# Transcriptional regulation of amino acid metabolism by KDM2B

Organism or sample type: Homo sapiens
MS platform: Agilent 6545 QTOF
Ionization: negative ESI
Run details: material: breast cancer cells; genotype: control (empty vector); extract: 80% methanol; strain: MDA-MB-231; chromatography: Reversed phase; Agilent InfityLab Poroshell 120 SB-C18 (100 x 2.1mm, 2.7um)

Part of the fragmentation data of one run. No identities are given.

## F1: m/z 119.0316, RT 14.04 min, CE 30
[72.9656,100.0]
[76.3259,87.8]
[81.5364,86.2]
[85.6382,92.3]
[90.1176,78.8]

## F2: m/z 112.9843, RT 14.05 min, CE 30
[68.9943,100.0]
[72.9112,2.1]
[82.8932,2.1]
[112.9837,7.2]

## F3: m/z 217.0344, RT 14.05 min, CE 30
[85.0125,1.0]
[86.0085,6.2]
[86.8898,0.6]
[87.0051,6.7]
[107.9121,0.5]
[130.0167,0.7]
[144.0314,2.0]
[162.2111,0.6]
[171.0303,2.5]
[172.0274,7.8]
[176.2068,0.5]
[197.0032,0.9]
[198.8759,0.5]
[199.0223,1.9]
[200.0188,3.9]
[217.0329,100.0]

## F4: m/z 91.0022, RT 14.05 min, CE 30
[63.6406,78.1]
[72.9674,81.8]
[73.0769,100.0]
[74.4553,74.6]
[77.8036,91.4]
[85.8461,89.5]

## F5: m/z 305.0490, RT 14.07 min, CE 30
[129.0198,4.2]
[130.0166,17.6]
[131.0125,12.2]
[173.0270,38.0]
[174.0243,100.0]
[175.0193,47.2]
[218.0310,3.5]
[220.9830,4.5]
[243.0308,7.8]
[244.0295,9.6]
[244.9830,6.9]
[261.0436,14.9]
[262.0376,13.8]
[264.9915,10.3]
[284.9979,6.9]
[286.0414,11.1]
[287.0390,45.6]
[288.0336,43.7]

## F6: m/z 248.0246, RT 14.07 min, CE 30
[102.0036,8.1]
[103.0007,13.9]
[117.0162,6.5]
[130.0169,17.4]
[131.0122,17.8]
[173.0270,15.2]
[174.0242,75.8]
[175.0190,55.0]
[201.0222,20.2]
[202.0197,100.0]
[203.0143,64.5]
[217.0322,28.3]
[218.0309,86.0]
[219.0264,47.4]
[220.0293,16.5]
[221.0266,10.3]
[226.9918,9.0]
[228.9886,19.9]

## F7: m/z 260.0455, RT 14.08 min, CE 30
[128.0233,4.7]
[129.0198,56.0]
[130.0166,100.0]
[131.0122,27.9]
[154.9915,1.6]
[174.9973,1.2]
[216.0386,10.5]
[217.0331,26.5]
[218.0312,10.0]
[240.9882,1.5]
[242.0350,7.0]
[243.0314,13.5]
[260.0469,6.8]

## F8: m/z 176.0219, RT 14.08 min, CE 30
[78.9581,2.8]
[92.9945,19.5]
[113.0007,16.4]
[115.0190,2.7]
[118.9648,13.0]
[129.0198,2.7]
[130.0167,8.6]
[131.0137,8.5]
[144.0314,3.2]
[146.9607,100.0]
[147.9630,4.3]
[148.9651,3.3]
[154.9915,5.1]
[160.9758,7.5]
[176.0206,8.1]

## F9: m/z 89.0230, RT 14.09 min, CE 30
[52.6769,8.1]
[60.9915,8.7]
[61.3318,7.0]
[61.7591,6.7]
[71.5133,16.6]
[79.5389,7.2]
[89.0233,100.0]

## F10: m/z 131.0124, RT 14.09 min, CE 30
[62.9101,95.1]
[69.4230,100.0]
[72.9632,91.5]
[101.5906,89.5]
[131.0123,96.9]

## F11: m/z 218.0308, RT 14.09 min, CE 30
[70.9975,1.2]
[86.0084,2.4]
[87.0051,7.0]
[131.0123,0.6]
[144.0316,1.8]
[145.0287,1.9]
[171.0303,0.6]
[172.0273,3.8]
[173.0246,5.5]
[200.0190,2.1]
[201.0159,1.6]
[218.0310,100.0]

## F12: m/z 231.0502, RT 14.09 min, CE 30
[60.0338,1.3]
[86.0085,6.7]
[87.0051,6.8]
[99.9243,3.4]
[101.0209,3.4]
[102.0036,1.7]
[115.9193,2.0]
[116.9274,1.3]
[126.1684,1.4]
[182.9855,2.6]
[186.9339,1.4]
[190.9915,2.7]
[199.0250,1.3]
[210.9993,3.3]
[214.0347,1.4]
[231.0515,100.0]

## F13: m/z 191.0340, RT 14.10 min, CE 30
[58.9932,20.7]
[87.9238,5.4]
[102.9472,100.0]
[103.9190,3.7]
[104.0196,1.8]
[105.0158,7.6]
[111.0075,4.0]
[127.0168,1.4]
[129.0198,3.2]
[130.0167,13.0]
[131.0123,3.1]
[133.0105,1.9]
[142.9910,3.8]
[145.0102,2.0]
[146.9372,29.6]
[161.0049,2.0]
[170.9878,7.4]
[174.0243,3.0]

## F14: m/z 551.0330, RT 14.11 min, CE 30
[326.9870,27.3]
[340.9815,39.5]
[346.9887,81.1]
[366.9988,100.0]
[387.0000,58.3]
[390.9804,17.2]
[410.9873,30.5]
[430.9957,17.4]

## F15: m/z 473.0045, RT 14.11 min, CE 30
[58.0308,13.2]
[65.0057,13.7]
[81.9148,16.9]
[130.9483,14.2]
[328.9803,100.0]
[348.9896,85.8]
[352.9829,17.4]
[372.9862,37.2]
[373.6567,14.7]
[392.9826,45.5]
[412.9861,44.3]
[432.9971,23.6]
[450.2463,17.2]
[456.3797,14.1]
[465.8647,16.3]

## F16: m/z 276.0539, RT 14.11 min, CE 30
[129.0201,6.8]
[130.0166,65.3]
[131.0123,100.0]
[143.0347,3.3]
[144.0314,32.7]
[145.0284,49.5]
[192.9873,5.9]
[218.0310,1.6]
[231.0513,6.5]
[232.0473,29.9]
[233.0429,16.0]
[244.0280,4.1]
[245.0230,2.6]
[254.9865,1.9]
[257.0457,3.2]
[258.0448,9.4]
[259.0383,4.4]
[276.0552,7.3]

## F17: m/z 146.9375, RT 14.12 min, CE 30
[56.5970,92.9]
[79.1701,88.1]
[86.3842,100.0]

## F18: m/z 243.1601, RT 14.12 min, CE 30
[146.9609,1.2]
[174.9556,1.2]
[181.1585,25.1]
[182.1624,2.0]
[199.1689,1.4]
[225.1508,82.1]
[226.1537,8.8]
[243.1601,100.0]

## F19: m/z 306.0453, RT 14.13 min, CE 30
[130.0166,12.6]
[131.0124,22.6]
[173.0266,9.6]
[174.0243,92.3]
[175.0193,100.0]
[218.0310,3.9]
[243.0308,3.7]
[244.0255,13.5]
[245.0230,6.7]
[261.0437,4.4]
[262.0398,13.1]
[263.0368,9.8]
[264.9883,5.0]
[266.9867,13.2]
[287.0392,24.0]
[288.0336,66.5]
[289.0325,26.2]
[306.0430,3.5]

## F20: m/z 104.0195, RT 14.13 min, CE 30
[57.8759,57.0]
[60.5843,56.0]
[72.0022,100.0]

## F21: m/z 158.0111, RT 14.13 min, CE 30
[68.9943,2.5]
[86.9928,2.6]
[92.9947,4.6]
[97.0644,2.9]
[102.9876,9.0]
[112.0059,2.7]
[113.0008,2.7]
[114.9877,9.7]
[122.0435,1.7]
[128.8379,2.0]
[129.0198,8.9]
[130.0166,97.9]
[131.0122,100.0]
[158.0107,21.2]

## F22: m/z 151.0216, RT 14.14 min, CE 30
[54.0364,5.2]
[104.0196,15.5]
[105.0159,100.0]
[122.9514,6.9]
[130.0153,15.7]
[130.1574,5.5]
[131.0121,62.1]

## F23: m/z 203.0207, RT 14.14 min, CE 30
[116.9945,1.2]
[129.0198,8.0]
[130.0166,19.4]
[148.0262,1.4]
[156.0178,1.4]
[157.0152,36.0]
[158.0108,100.0]
[160.0265,2.0]
[173.0270,1.4]
[174.0240,2.6]
[182.9877,2.2]

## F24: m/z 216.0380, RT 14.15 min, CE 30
[81.8986,1.2]
[85.0125,3.0]
[86.0084,11.7]
[87.0052,4.2]
[130.0167,1.4]
[133.0090,1.8]
[143.0348,1.9]
[152.9959,1.4]
[155.0098,1.1]
[171.0305,6.2]
[175.8480,1.1]
[198.0274,2.7]
[199.0247,6.9]
[216.0385,100.0]

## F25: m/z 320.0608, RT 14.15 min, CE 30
[130.0167,36.2]
[131.0123,46.5]
[145.0285,38.3]
[174.0236,74.9]
[175.0192,100.0]
[182.9855,24.3]
[188.0399,57.1]
[189.0363,56.3]
[204.9881,26.8]
[232.9824,23.5]
[254.9865,37.8]
[276.0550,36.2]
[278.9842,43.8]
[288.0338,27.8]
[298.9917,25.3]
[301.0570,36.4]
[302.0505,81.3]
[303.0487,39.3]

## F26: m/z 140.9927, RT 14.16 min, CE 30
[59.1714,100.0]
[81.4770,89.7]

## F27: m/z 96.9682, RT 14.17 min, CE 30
[58.4341,2.0]
[77.1477,2.2]
[78.9574,100.0]
[79.9556,7.6]

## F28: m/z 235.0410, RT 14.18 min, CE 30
[89.0034,10.3]
[102.0036,19.6]
[102.9998,100.0]
[105.0158,7.7]
[131.0123,5.7]
[150.9999,12.1]
[158.0108,10.3]
[159.0080,18.2]
[173.0270,11.9]
[174.0243,12.5]
[175.0193,5.6]
[188.0394,17.3]
[189.0365,36.4]
[191.0141,5.3]
[194.9862,16.7]
[214.9946,28.8]
[217.0329,40.2]
[218.0308,58.7]

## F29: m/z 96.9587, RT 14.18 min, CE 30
[63.7018,1.5]
[65.5610,1.3]
[66.8387,1.4]
[69.4328,1.3]
[78.9574,74.0]
[79.9556,2.7]
[80.4393,1.5]
[96.9584,100.0]

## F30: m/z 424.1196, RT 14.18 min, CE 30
[127.0304,0.5]
[165.8615,0.7]
[277.2158,0.6]
[278.9886,1.2]
[297.0156,0.5]
[298.9917,0.8]
[364.9865,1.6]
[381.1102,4.1]
[384.9859,1.1]
[404.9845,0.8]
[406.4495,0.6]
[424.1202,100.0]

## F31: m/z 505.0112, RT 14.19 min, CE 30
[50.9484,7.7]
[87.9363,9.2]
[94.0464,8.0]
[321.1004,11.2]
[340.9800,100.0]
[360.9888,56.1]
[380.9977,39.8]
[384.9859,12.5]
[404.9845,15.7]
[419.1358,10.2]
[424.9831,18.6]
[444.9915,17.6]
[462.5071,9.6]

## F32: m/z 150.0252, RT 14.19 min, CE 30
[61.9214,7.3]
[93.8658,7.3]
[104.0196,80.9]
[105.0157,95.7]
[130.0165,71.7]
[131.0121,100.0]

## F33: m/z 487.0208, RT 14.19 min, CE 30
[185.2222,11.9]
[302.9887,43.0]
[316.9817,18.8]
[322.9897,100.0]
[342.9980,63.8]
[363.0042,21.1]
[366.9922,14.7]
[386.9855,20.2]
[396.9880,16.4]
[406.9863,24.7]
[425.2242,14.5]
[426.9926,26.1]
[447.0016,21.4]
[462.4600,14.6]
[466.9922,21.6]

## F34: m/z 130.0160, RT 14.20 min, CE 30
[52.4376,100.0]
[77.7971,83.8]
[78.5438,93.0]
[82.2944,88.5]
[87.0437,95.5]
[90.8408,81.7]
[127.3120,79.0]

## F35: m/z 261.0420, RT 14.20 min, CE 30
[128.0233,1.5]
[129.0198,24.2]
[130.0166,100.0]
[131.0122,62.1]
[216.0385,2.4]
[217.0357,16.7]
[218.0309,25.6]
[219.0267,4.3]
[242.0348,1.4]
[243.0308,10.5]
[244.0292,8.7]
[261.0434,10.0]

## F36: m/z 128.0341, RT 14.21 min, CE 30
[53.9765,35.6]
[58.0136,29.7]
[72.9662,32.2]
[128.0344,100.0]

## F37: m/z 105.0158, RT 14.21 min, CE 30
[50.1548,34.7]
[70.3825,100.0]
[73.9364,27.8]

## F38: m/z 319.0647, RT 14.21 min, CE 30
[130.0167,39.9]
[131.0123,39.4]
[173.0270,45.0]
[174.0238,100.0]
[175.0193,65.3]
[182.9879,34.0]
[188.0394,69.9]
[189.0363,34.0]
[214.9942,49.6]
[232.9857,38.5]
[258.9995,38.5]
[276.0550,35.0]
[278.9839,99.7]
[287.0396,38.5]
[288.0338,48.4]
[298.9933,80.8]
[301.0517,84.6]
[302.0504,59.5]

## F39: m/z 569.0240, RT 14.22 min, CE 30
[72.9668,15.2]
[359.9988,15.4]
[364.9856,85.9]
[384.9929,100.0]
[404.9963,64.4]
[424.9997,21.8]
[428.9829,19.8]
[445.0005,16.5]

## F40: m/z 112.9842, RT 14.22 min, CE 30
[67.5071,2.3]
[68.9943,100.0]
[71.1373,4.8]
[76.6234,2.6]
[81.0587,2.4]
[84.2878,2.4]
[97.7162,3.1]
[112.9837,4.8]

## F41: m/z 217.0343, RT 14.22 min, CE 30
[69.0100,0.6]
[86.0085,6.6]
[87.0051,6.7]
[113.0031,0.6]
[129.0727,0.6]
[130.0152,0.6]
[143.0348,0.7]
[144.0314,2.1]
[171.0302,3.0]
[172.0273,8.8]
[199.0219,2.6]
[200.0194,3.8]
[217.0329,100.0]

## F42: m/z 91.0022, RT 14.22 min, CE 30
[50.8840,21.9]
[53.8418,21.4]
[59.0107,25.4]
[59.5096,25.7]
[69.7373,100.0]
[72.1921,22.1]

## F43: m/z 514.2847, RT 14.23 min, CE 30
[291.0056,0.7]
[331.0170,0.8]
[350.9848,0.7]
[370.9923,0.6]
[374.9893,0.7]
[388.9861,0.5]
[414.9834,1.0]
[434.9866,0.8]
[514.2894,100.0]

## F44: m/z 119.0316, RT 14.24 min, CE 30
[69.6644,100.0]
[71.9993,12.9]
[93.3667,13.9]

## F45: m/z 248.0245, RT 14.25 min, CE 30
[102.0036,8.0]
[102.9997,14.9]
[130.0165,18.3]
[131.0122,20.4]
[173.0270,15.7]
[174.0242,84.3]
[175.0193,52.9]
[184.0016,13.1]
[201.0221,18.4]
[202.0198,100.0]
[203.0147,68.9]
[217.0363,24.3]
[218.0310,80.3]
[219.0267,42.6]
[220.0295,12.5]
[221.0266,10.6]
[226.9950,8.5]
[228.9901,14.9]

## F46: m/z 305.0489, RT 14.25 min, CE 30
[129.0198,5.4]
[130.0155,21.5]
[131.0123,11.7]
[145.0285,4.6]
[173.0272,40.6]
[174.0244,100.0]
[175.0194,57.1]
[218.0310,4.9]
[243.0306,10.1]
[244.0293,13.0]
[244.9822,11.9]
[261.0401,15.1]
[262.0386,14.8]
[264.9877,10.1]
[284.9933,6.2]
[286.0411,14.1]
[287.0396,46.0]
[288.0337,42.8]

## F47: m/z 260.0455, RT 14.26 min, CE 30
[59.0125,1.1]
[128.0233,5.1]
[129.0198,60.9]
[130.0166,100.0]
[131.0122,25.8]
[154.9915,1.5]
[174.9973,1.6]
[216.0382,9.3]
[217.0358,28.6]
[218.0311,9.7]
[242.0348,7.7]
[243.0310,12.6]
[260.0466,7.4]

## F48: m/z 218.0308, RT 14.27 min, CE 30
[86.0084,2.5]
[87.0052,8.0]
[88.0075,0.6]
[144.0314,1.8]
[145.0285,1.9]
[171.0303,0.5]
[172.0274,5.2]
[173.0244,5.7]
[198.9824,0.6]
[200.0196,2.6]
[201.0159,1.3]
[218.0310,100.0]

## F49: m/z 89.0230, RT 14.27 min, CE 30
[71.0117,9.4]
[72.9627,7.0]
[74.8530,6.8]
[89.0234,100.0]

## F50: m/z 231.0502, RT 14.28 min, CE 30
[86.0086,5.4]
[87.0049,5.6]
[99.0285,1.0]
[100.0248,3.6]
[101.0036,1.7]
[102.0036,1.3]
[115.9193,3.0]
[116.9274,1.5]
[143.9511,1.6]
[170.9857,1.3]
[182.9879,2.0]
[190.9915,3.5]
[210.9993,4.5]
[213.0402,1.8]
[231.0515,100.0]

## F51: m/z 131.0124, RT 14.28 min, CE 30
[58.9068,25.9]
[60.0625,25.2]
[60.7505,22.7]
[70.5019,100.0]
[86.0093,26.2]

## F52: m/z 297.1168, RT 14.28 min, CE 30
[66.0822,1.0]
[68.9943,1.5]
[96.9584,2.7]
[112.9848,2.0]
[193.0077,1.2]
[198.2205,1.0]
[216.9935,1.4]
[233.1545,1.7]
[235.9414,1.0]
[236.9968,1.5]
[256.9821,5.0]
[276.9871,5.1]
[286.9289,1.2]
[297.1176,100.0]

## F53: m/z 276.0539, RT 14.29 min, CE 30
[129.0196,7.6]
[130.0166,73.2]
[131.0123,100.0]
[143.0348,3.1]
[144.0314,37.6]
[145.0284,46.4]
[192.9895,5.0]
[231.0512,5.4]
[232.0471,27.1]
[233.0428,15.6]
[236.9968,1.6]
[244.0288,3.7]
[245.0230,1.8]
[254.9865,2.2]
[257.0457,2.9]
[258.0446,8.9]
[259.0390,2.7]
[276.0543,7.9]

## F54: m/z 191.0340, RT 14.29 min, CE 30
[57.9964,1.9]
[58.9932,18.9]
[87.9238,5.0]
[91.0679,1.3]
[102.9473,100.0]
[103.9190,4.1]
[105.0155,6.7]
[111.0075,4.3]
[129.0198,4.5]
[130.0153,11.4]
[131.0123,3.0]
[133.0105,1.3]
[142.9910,3.2]
[145.0102,2.8]
[146.9373,30.9]
[160.8403,1.6]
[170.9854,7.7]
[174.0243,2.3]

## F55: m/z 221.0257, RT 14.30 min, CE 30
[58.9931,8.9]
[87.0044,2.8]
[89.0036,35.5]
[92.9947,4.2]
[130.0153,6.7]
[131.0122,24.6]
[144.0314,3.4]
[145.0285,8.5]
[154.9915,11.7]
[174.0241,33.9]
[175.0191,100.0]
[176.0184,10.1]
[185.8742,5.4]
[190.0189,3.3]
[191.0141,9.4]
[200.9970,3.8]
[203.0149,4.6]
[221.0297,35.7]

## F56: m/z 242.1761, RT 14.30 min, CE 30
[94.9929,3.6]
[128.9962,4.6]
[146.9609,3.8]
[174.9556,6.2]
[181.1583,25.7]
[182.9879,4.9]
[197.1528,3.1]
[199.1689,3.4]
[202.9929,4.7]
[209.7576,3.7]
[223.0002,5.1]
[225.1506,71.8]
[226.1508,4.1]
[242.1777,100.0]

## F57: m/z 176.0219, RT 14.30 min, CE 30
[76.1038,2.8]
[92.9946,21.1]
[105.0158,3.1]
[113.0006,21.8]
[115.0190,2.8]
[118.9650,18.8]
[130.0167,10.8]
[131.0137,8.4]
[146.9594,100.0]
[147.9630,7.0]
[154.9915,3.3]
[160.9758,11.4]
[176.0206,10.7]

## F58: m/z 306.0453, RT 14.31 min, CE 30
[130.0166,13.2]
[131.0122,21.6]
[173.0264,11.9]
[174.0242,82.7]
[175.0192,100.0]
[216.9904,4.2]
[218.0310,4.0]
[243.0308,3.6]
[244.0259,10.8]
[245.0230,6.7]
[261.0437,3.9]
[262.0387,17.0]
[263.0353,9.8]
[264.9923,4.0]
[266.9869,15.4]
[287.0392,21.5]
[288.0336,65.9]
[289.0323,21.7]

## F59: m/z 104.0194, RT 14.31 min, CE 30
[56.6836,38.8]
[59.2432,43.3]
[70.5789,100.0]
[81.8066,42.9]
[89.7285,38.2]

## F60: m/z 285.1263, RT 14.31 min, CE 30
[71.9987,1.2]
[78.9574,100.0]
[180.9922,1.0]
[216.9904,1.9]
[241.1799,1.3]
[244.9825,4.1]
[264.9875,5.1]
[267.1991,1.9]

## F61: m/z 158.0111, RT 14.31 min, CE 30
[66.0909,1.7]
[70.9969,2.3]
[86.0092,2.1]
[87.0052,2.8]
[92.9947,3.3]
[102.9878,5.6]
[113.0019,2.0]
[114.9877,9.2]
[129.0198,7.7]
[130.0167,89.0]
[131.0123,100.0]
[142.8419,1.7]
[148.0262,2.0]
[158.0107,23.3]

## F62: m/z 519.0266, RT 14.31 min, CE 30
[72.9662,27.1]
[314.9841,53.2]
[328.9871,44.7]
[332.9966,20.7]
[334.9940,69.8]
[350.9911,20.7]
[352.9829,27.7]
[354.9984,100.0]
[358.9902,21.8]
[375.0031,64.1]
[388.3466,17.3]
[392.9900,20.0]
[398.9912,42.2]
[418.9893,49.6]
[438.9896,35.5]
[458.9987,43.8]
[478.9922,27.7]
[498.9973,33.9]

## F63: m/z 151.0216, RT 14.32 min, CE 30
[63.9009,5.4]
[104.0196,16.4]
[105.0158,100.0]
[130.0167,18.4]
[131.0122,65.7]

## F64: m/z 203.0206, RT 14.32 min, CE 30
[129.0198,7.7]
[130.0166,20.4]
[148.0262,1.2]
[157.0152,33.7]
[158.0108,100.0]
[160.0269,1.6]
[173.0268,1.7]
[174.0246,2.1]
[182.9879,1.6]

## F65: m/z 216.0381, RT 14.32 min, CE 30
[85.0125,3.2]
[86.0085,12.9]
[87.0050,5.9]
[131.0123,1.1]
[137.9529,1.0]
[143.0348,2.0]
[149.0013,1.1]
[152.9959,1.2]
[171.0300,9.2]
[176.9971,1.6]
[194.9862,2.4]
[197.0032,2.4]
[198.0274,1.8]
[199.0224,6.6]
[216.0385,100.0]

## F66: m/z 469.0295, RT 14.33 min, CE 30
[86.9521,21.4]
[182.9621,20.6]
[278.9842,31.8]
[284.9979,78.9]
[305.0047,81.8]
[325.0106,61.1]
[328.9814,24.3]
[340.9815,31.2]
[344.9758,49.0]
[348.9913,23.5]
[363.9968,22.4]
[368.9807,81.9]
[381.1176,54.3]
[388.9862,65.5]
[408.9873,73.5]
[428.9753,100.0]
[448.9803,31.0]
[452.2465,24.3]

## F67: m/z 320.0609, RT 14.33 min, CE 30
[130.0167,25.2]
[131.0123,41.3]
[174.0220,74.3]
[175.0192,100.0]
[188.0394,44.3]
[189.0361,62.0]
[204.9881,20.5]
[240.9882,19.5]
[245.0230,22.2]
[254.9865,42.8]
[276.0550,20.0]
[278.9886,42.8]
[287.0396,27.9]
[288.0338,51.4]
[298.9917,31.9]
[301.0521,48.5]
[302.0498,89.7]
[303.0487,32.0]

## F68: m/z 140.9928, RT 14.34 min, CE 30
[51.0711,69.6]
[59.2120,75.8]
[62.3722,59.7]
[66.6370,63.0]
[68.7179,66.6]
[70.9726,61.7]
[71.7934,100.0]
[78.7860,65.4]
[84.2717,64.7]
[88.5575,64.2]
[106.3160,63.2]
[106.7927,64.3]
[126.3460,66.2]

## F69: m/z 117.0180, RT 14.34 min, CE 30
[53.5626,28.8]
[54.7740,31.3]
[62.6135,27.6]
[70.3556,28.0]
[71.9889,35.6]
[73.0283,100.0]
[80.6003,27.7]
[87.8003,29.4]
[99.7266,28.7]

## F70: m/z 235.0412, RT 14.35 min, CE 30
[89.0034,10.0]
[102.0037,26.1]
[102.9998,100.0]
[104.0196,7.1]
[105.0158,5.5]
[131.0123,9.4]
[145.0285,6.4]
[150.9999,8.6]
[159.0065,15.5]
[174.0243,14.8]
[188.0394,15.3]
[189.0363,39.7]
[194.9862,14.2]
[214.9945,22.5]
[216.0386,5.9]
[217.0333,30.0]
[218.0314,54.5]
[235.0429,19.1]

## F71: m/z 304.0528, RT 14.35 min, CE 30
[129.0198,9.9]
[130.0168,20.3]
[131.0123,10.7]
[172.0296,17.6]
[173.0269,96.4]
[174.0243,100.0]
[175.0187,21.0]
[216.9904,8.5]
[243.0308,13.9]
[244.9830,11.1]
[258.0454,7.9]
[260.0464,11.8]
[261.0437,16.7]
[264.9909,18.5]
[282.9824,11.7]
[284.9979,10.0]
[286.0413,55.9]
[287.0389,68.5]

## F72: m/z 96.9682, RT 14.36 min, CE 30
[54.8919,2.0]
[65.9677,2.4]
[78.9574,100.0]
[79.9556,5.6]

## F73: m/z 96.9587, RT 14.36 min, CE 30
[70.9867,1.5]
[78.9574,80.1]
[79.9556,4.8]
[96.9584,100.0]

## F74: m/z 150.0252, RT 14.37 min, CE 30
[104.0196,55.9]
[105.0158,95.0]
[130.0154,48.7]
[131.0124,100.0]
